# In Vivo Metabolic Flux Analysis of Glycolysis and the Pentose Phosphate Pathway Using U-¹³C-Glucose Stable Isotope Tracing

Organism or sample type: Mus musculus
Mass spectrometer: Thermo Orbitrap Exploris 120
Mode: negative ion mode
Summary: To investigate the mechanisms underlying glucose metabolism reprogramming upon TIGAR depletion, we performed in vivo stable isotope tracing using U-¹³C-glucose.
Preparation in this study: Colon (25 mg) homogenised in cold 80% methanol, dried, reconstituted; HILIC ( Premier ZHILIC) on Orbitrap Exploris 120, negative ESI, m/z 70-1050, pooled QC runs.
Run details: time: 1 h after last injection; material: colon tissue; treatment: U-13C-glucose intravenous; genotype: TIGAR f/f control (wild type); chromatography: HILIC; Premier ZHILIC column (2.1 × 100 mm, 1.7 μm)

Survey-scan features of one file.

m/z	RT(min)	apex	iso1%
267.9461	3.82	2.3e5	-
809.0188	3.82	2.2e5	-
824.9926	3.82	2.1e5	-
537.0073	3.82	8.3e5	15
411.9926	3.82	5.3e5	-
787.0365	3.82	4.5e5	20
662.0222	3.82	3.1e5	-
771.0628	3.82	2.3e5	-
793.0910	3.82	1.7e5	-
912.0515	3.82	1.7e5	-
136.8917	3.82	5.5e5	-
135.8948	3.82	2.3e5	-
244.9395	3.83	8.8e5	-
245.9473	3.83	2.1e5	-
999.1093	3.83	1.9e5	-
89.0244	3.83	1.4e6	-
130.0622	3.83	8.2e5	-
154.9442	3.83	2.2e5	-
749.0805	3.84	1.1e6	20
133.0142	3.84	8.3e5	17
624.0660	3.84	7.6e5	15
226.9289	3.84	7.4e5	8
880.1499	3.84	6.2e5	25
223.9326	3.84	2.6e5	-
149.0456	3.84	1.9e5	-
630.1207	3.84	1.4e6	-
874.0951	3.84	8.5e5	23
886.2048	3.84	5.6e5	-
1011.2183	3.84	1.8e5	-
755.1354	3.85	8.1e5	18
205.9221	3.85	4.1e5	-
632.1161	3.85	2.5e5	-
505.1062	3.85	1.5e6	15
191.0197	3.85	1.4e6	19
71.0139	3.85	1.1e6	-
203.0866	3.85	8.4e5	-
125.0045	3.85	7.5e5	-
111.0088	3.85	5.0e5	15
761.1903	3.85	3.5e5	34
106.9808	3.85	3.3e5	-
81.9531	3.85	3.0e5	-
447.1289	3.85	2.9e5	-
115.0037	3.86	1.1e6	10
636.1755	3.86	7.5e5	16
209.1547	3.86	4.5e5	-
229.9874	3.86	4.1e5	-
306.0765	3.86	3.1e5	-
80.9652	3.86	2.1e5	-
631.1233	3.86	2.1e5	-
91.0504	3.86	1.2e6	-
380.0915	3.86	7.7e5	-
511.1609	3.86	5.6e5	-
72.9931	3.86	4.2e5	-
105.0194	3.86	4.2e5	-
892.2596	3.86	2.9e5	-
298.1296	3.86	2.6e5	-
898.3142	3.86	2.1e5	-
642.2300	3.86	1.7e5	-
887.2072	3.86	1.7e5	-
135.0299	3.86	1.1e6	-
179.0561	3.86	7.3e5	-
163.0612	3.86	4.3e5	-
147.0299	3.86	4.0e5	-
87.0088	3.86	3.9e5	-
101.0244	3.86	3.5e5	-
139.0433	3.86	2.4e5	-
767.2449	3.86	2.3e5	-
779.3549	3.86	2.1e5	-
386.1462	3.86	1.8e5	-
773.2997	3.86	1.7e5	-
209.1547	3.87	5.7e5	15
521.0333	3.87	5.3e5	-
119.9761	3.87	4.8e5	-
293.0328	3.87	4.4e5	-
75.0088	3.87	3.9e5	-
158.9391	3.87	3.3e5	-
189.0881	3.87	2.3e5	-
185.0125	3.87	2.2e5	-
652.1030	3.87	2.2e5	-
136.0333	3.87	2.1e5	-
777.1171	3.87	1.8e5	-
135.0301	3.87	1.1e6	-
418.0006	3.87	1.0e6	-
396.0186	3.87	5.6e5	-
527.0880	3.87	3.6e5	-
159.0775	3.87	2.9e5	-
253.1445	3.87	2.6e5	-
533.1430	3.87	2.4e5	-
293.1757	3.87	2.1e5	-
299.0876	3.87	2.1e5	-
430.1102	3.88	1.3e6	-
424.0555	3.88	1.2e6	-
129.0194	3.88	7.1e5	-
436.1650	3.88	6.3e5	-
466.1235	3.88	3.5e5	-
92.0345	3.88	2.9e5	-
446.0835	3.88	2.0e5	-
89.0437	3.88	1.5e6	-
170.0433	3.88	1.0e6	-
90.0471	3.88	7.2e5	-
196.9943	3.88	6.3e5	-
178.9838	3.88	3.4e5	-
168.9893	3.88	3.1e5	-
199.0699	3.89	1.4e6	-
221.0306	3.89	9.0e5	-
119.0170	3.89	6.3e5	-
529.1223	3.89	5.8e5	-
441.0648	3.89	5.3e5	-
611.1254	3.89	4.3e5	-
235.9736	3.89	2.6e5	-
365.1166	3.89	2.3e5	-
208.1189	3.89	2.0e5	-
252.0464	3.89	1.5e6	-
173.0534	3.89	1.3e6	-
294.0683	3.89	1.2e6	-
288.0135	3.89	1.1e6	-
419.0627	3.89	1.0e6	-
501.0657	3.89	9.4e5	-
583.0686	3.89	8.2e5	-
862.0340	3.89	5.9e5	-
698.0285	3.90	1.4e6	-
780.0318	3.90	1.2e6	-
868.0899	3.90	1.2e6	-
826.0681	3.90	1.1e6	-
665.0718	3.90	9.0e5	-
950.0927	3.90	7.2e5	-
908.0707	3.90	6.8e5	-
747.0750	3.90	5.4e5	-
345.0155	3.90	3.8e5	-
732.0156	3.90	3.3e5	-
73.0295	3.90	3.2e5	-
106.7836	3.91	3.2e5	-
427.0185	3.91	3.0e5	-
97.6722	3.91	7.8e5	-
891.0253	3.91	6.0e5	-
76.2560	3.91	3.5e5	-
444.9844	3.91	3.4e5	-
567.0063	3.91	1.5e6	-
701.0226	3.91	9.0e5	-
472.0371	3.91	5.7e5	-
124.0016	3.91	4.2e5	-
961.5486	3.92	1.3e6	-
70.4491	3.92	1.1e6	-
79.5607	3.92	1.1e6	-
455.0134	3.92	8.1e5	-
106.7838	3.92	6.8e5	-
608.9908	3.92	6.6e5	-
973.5298	3.92	6.4e5	-
96.7571	3.92	4.8e5	-
362.9816	3.92	4.3e5	-
117.2580	3.92	4.0e5	-
137.7589	3.92	4.0e5	-
537.0168	3.92	1.1e6	-
291.0074	3.92	1.0e6	-
526.9875	3.92	4.6e5	-
1002.5505	3.93	1.5e6	-
920.0459	3.93	1.5e6	89
127.0013	3.93	9.3e5	-
373.0105	3.93	9.2e5	-
116.9725	3.93	5.7e5	-
634.0562	3.93	5.5e5	-
306.0206	3.93	5.1e5	-
607.0241	3.93	5.0e5	-
552.0500	3.93	4.5e5	-
390.0337	3.93	4.5e5	-
1015.0315	3.93	4.3e5	-
158.2600	3.93	3.1e5	-
554.0401	3.93	1.2e6	-
619.0195	3.93	1.1e6	-
1043.5515	3.93	8.0e5	-
932.0262	3.93	6.8e5	58
209.0043	3.93	5.4e5	-
88.6722	3.93	3.7e5	-
120.0316	3.94	4.9e5	-
1014.0299	3.94	1.1e6	-
774.0754	3.94	9.4e5	-
813.0154	3.94	7.3e5	-
345.0154	3.94	7.2e5	-
1014.5307	3.94	6.5e5	-
269.7886	3.94	2.4e5	-
692.0724	3.95	1.5e6	-
280.9786	3.95	5.9e5	-
403.0000	3.95	4.9e5	-
364.0602	3.95	1.3e6	-
973.0279	3.95	1.3e6	-
74.0247	3.95	8.7e5	-
986.0114	3.95	6.1e5	-
427.0186	3.95	5.7e5	-
856.0782	3.95	5.3e5	-
119.0543	3.95	3.0e5	-
731.0123	3.95	1.3e6	-
526.9877	3.95	3.4e5	-
938.0817	3.95	3.0e5	-
528.0663	3.96	1.5e6	28
485.0031	3.96	5.4e5	-
551.0603	3.96	5.4e5	-
693.0757	3.96	4.6e5	-
447.0664	3.96	2.7e5	-
944.0066	3.96	5.6e5	-
282.0571	3.97	9.1e5	-
410.9873	3.97	6.5e5	-
895.0177	3.97	4.4e5	-
591.0246	3.97	3.0e5	-
823.0076	3.97	2.4e5	-
481.9826	3.97	1.8e5	-
574.9934	3.97	1.1e6	-
259.0911	3.97	8.1e5	-
509.0215	3.97	6.9e5	-
492.9903	3.97	6.2e5	-
1002.0054	3.97	3.4e5	-
996.9902	3.97	2.7e5	-
265.0476	3.97	2.5e5	-
283.0285	3.97	2.2e5	-
299.0062	3.97	1.7e5	-
387.0455	3.98	4.2e5	-
862.0039	3.98	4.1e5	62
1026.0096	3.98	3.5e5	92
750.9801	3.98	3.0e5	-
99.0063	3.98	2.3e5	-
697.9983	3.98	2.1e5	-
118.9695	3.98	1.7e5	-
141.0135	3.98	1.0e6	-
944.5090	3.98	3.4e5	-
780.0005	3.98	3.2e5	59
378.1043	3.98	3.1e5	-
225.9945	3.98	3.0e5	-
134.0472	3.98	2.9e5	-
168.9894	3.98	2.9e5	-
977.0211	3.98	2.5e5	-
903.5063	3.98	2.4e5	-
904.0085	3.99	6.6e5	21
1008.9694	3.99	3.6e5	-
650.0127	3.99	3.1e5	-
821.5034	3.99	2.1e5	-
322.1143	3.99	1.8e5	-
832.9832	3.99	3.7e5	-
914.9861	3.99	3.4e5	79
955.9871	3.99	2.5e5	116
622.0805	3.99	2.3e5	-
733.0147	3.99	2.1e5	-
568.0094	3.99	1.7e5	-
554.0068	4.00	3.8e5	-
718.0127	4.00	2.0e5	-
873.9848	4.00	3.2e5	-
201.0255	4.00	3.1e5	-
844.9635	4.00	2.5e5	-
926.9670	4.00	3.5e5	-
390.0005	4.00	3.3e5	-
791.9818	4.00	2.8e5	-
754.9735	4.00	2.7e5	-
423.1120	4.00	2.7e5	-
89.0244	4.01	1.0e6	-
307.9976	4.01	2.8e5	-
885.9644	4.01	1.9e5	-
575.9967	4.01	1.9e5	-
335.1477	4.01	1.8e5	-
143.9914	4.01	7.8e5	-
836.9763	4.01	2.2e5	35
918.9792	4.01	2.2e5	-
181.0289	4.02	1.5e6	4
341.1089	4.02	6.6e5	-
518.0278	4.02	2.4e5	-
276.0701	4.02	2.2e5	-
217.0330	4.02	1.8e5	-
203.0285	4.02	1.2e6	4
119.0170	4.02	9.1e5	-
190.0155	4.02	5.8e5	-
75.0088	4.02	3.5e5	-
209.1547	4.02	2.9e5	14
436.0248	4.02	2.5e5	-
600.0309	4.02	2.1e5	-
89.0244	4.03	1.1e6	-
143.9914	4.03	6.0e5	-
235.9737	4.03	3.9e5	-
249.0527	4.03	3.2e5	-
208.1190	4.03	3.1e5	-
672.9706	4.03	2.9e5	19
546.2529	4.03	2.4e5	-
116.9285	4.03	2.2e5	-
222.0303	4.03	1.8e5	-
178.9837	4.03	2.1e5	-
354.0216	4.03	2.1e5	-
192.9901	4.03	1.9e5	-
108.0125	4.04	1.4e6	3
190.0155	4.04	5.9e5	-
196.9943	4.04	3.2e5	-
298.1296	4.04	2.1e5	16
154.9474	4.05	5.9e5	-
172.9579	4.05	3.9e5	-
705.9955	4.05	1.8e5	16
174.0408	4.05	2.4e5	-
124.0074	4.06	6.2e5	-
85.0043	4.06	6.1e5	-
103.0037	4.06	3.5e5	-
119.9761	4.06	2.2e5	-
142.9986	4.07	2.3e5	-
124.0074	4.08	4.9e5	-
146.9660	4.08	1.4e6	-
175.0247	4.08	1.7e5	-
128.0353	4.09	1.8e5	-
590.9675	4.09	1.9e5	-
142.9986	4.09	4.5e5	-
220.0075	4.10	9.1e5	-
154.9474	4.10	8.3e5	-
103.0037	4.10	3.8e5	-
175.0247	4.10	2.5e5	-
191.0197	4.11	2.4e5	9
172.9579	4.12	6.3e5	-
232.9247	4.12	4.5e5	-
173.0091	4.12	4.0e5	-
158.9391	4.12	3.9e5	-
272.8832	4.12	3.0e5	-
236.9528	4.12	2.8e5	-
117.9287	4.13	2.4e5	-
195.9058	4.13	2.3e5	-
194.9058	4.14	1.4e6	-
116.9725	4.14	4.2e5	-
175.0248	4.14	4.4e5	-
143.9914	4.15	4.4e5	-
89.0244	4.16	9.2e5	-
198.0496	4.16	2.4e5	-
116.0466	4.16	2.0e5	-
99.0087	4.17	1.9e5	-
116.9725	4.18	4.4e5	-
103.0037	4.18	3.4e5	-
115.0037	4.18	2.8e5	-
117.9287	4.19	2.1e5	-
158.9392	4.20	2.1e5	-
196.9943	4.20	2.0e5	-
142.9986	4.20	7.1e5	-
129.0194	4.20	4.1e5	-
136.0333	4.20	3.0e5	-
71.0139	4.20	2.7e5	-
259.0129	4.21	9.6e5	7
154.9474	4.21	6.0e5	-
134.0472	4.21	2.1e5	10
89.0244	4.21	1.1e6	-
103.0037	4.22	6.1e5	-
118.0510	4.22	3.7e5	5
116.9286	4.23	1.4e6	-
89.0244	4.23	1.1e6	-
75.0088	4.23	9.8e5	3
173.0091	4.23	7.2e5	-
191.0197	4.23	3.2e5	-
147.0299	4.23	2.3e5	-
165.0404	4.23	2.0e5	-
275.0539	4.23	1.9e5	-
179.0561	4.23	3.9e5	-
71.0139	4.24	4.0e5	-
201.0255	4.25	3.0e5	10
71.0138	4.25	4.3e5	-
116.9725	4.25	2.8e5	-
143.9915	4.25	2.8e5	-
74.0247	4.26	9.5e5	-
194.9058	4.26	6.9e5	-
179.0561	4.27	1.1e6	8
156.0278	4.27	4.7e5	-
275.0409	4.27	2.6e5	10
145.0618	4.27	4.3e5	-
215.0328	4.27	3.0e5	-
239.0773	4.27	2.6e5	13
187.0976	4.28	1.8e5	18
320.0340	4.28	1.7e5	-
173.0092	4.28	1.5e6	7
89.0244	4.28	1.0e6	-
226.9964	4.28	6.9e5	-
177.0290	4.28	6.2e5	-
99.0088	4.28	6.0e5	-
103.0037	4.28	5.6e5	7
156.0278	4.28	5.0e5	-
290.9450	4.28	3.8e5	11
146.0651	4.28	3.5e5	-
208.9858	4.28	3.3e5	-
228.9934	4.28	2.7e5	-
254.0154	4.28	1.9e5	-
161.0455	4.28	1.7e5	-
85.0295	4.28	5.0e5	-
127.0513	4.28	4.5e5	-
361.0129	4.28	2.2e5	-
230.0394	4.29	6.0e5	-
174.0171	4.29	3.6e5	-
257.0779	4.29	1.8e5	-
249.0469	4.29	1.9e5	-
148.0717	4.30	3.6e5	-
413.0942	4.30	1.8e5	-
253.0021	4.30	1.8e5	-
253.2173	4.30	1.7e5	-
256.9395	4.31	8.2e5	-
314.1163	4.31	7.5e5	-
129.0194	4.31	6.8e5	-
101.0244	4.31	1.1e6	-
195.0510	4.31	9.7e5	-
127.0037	4.31	7.7e5	-
72.9931	4.31	7.4e5	-
73.0295	4.31	7.0e5	-
234.9915	4.31	5.3e5	-
109.0408	4.31	4.4e5	-
147.0299	4.31	3.6e5	-
129.0580	4.31	3.1e5	-
563.0716	4.31	2.6e5	-
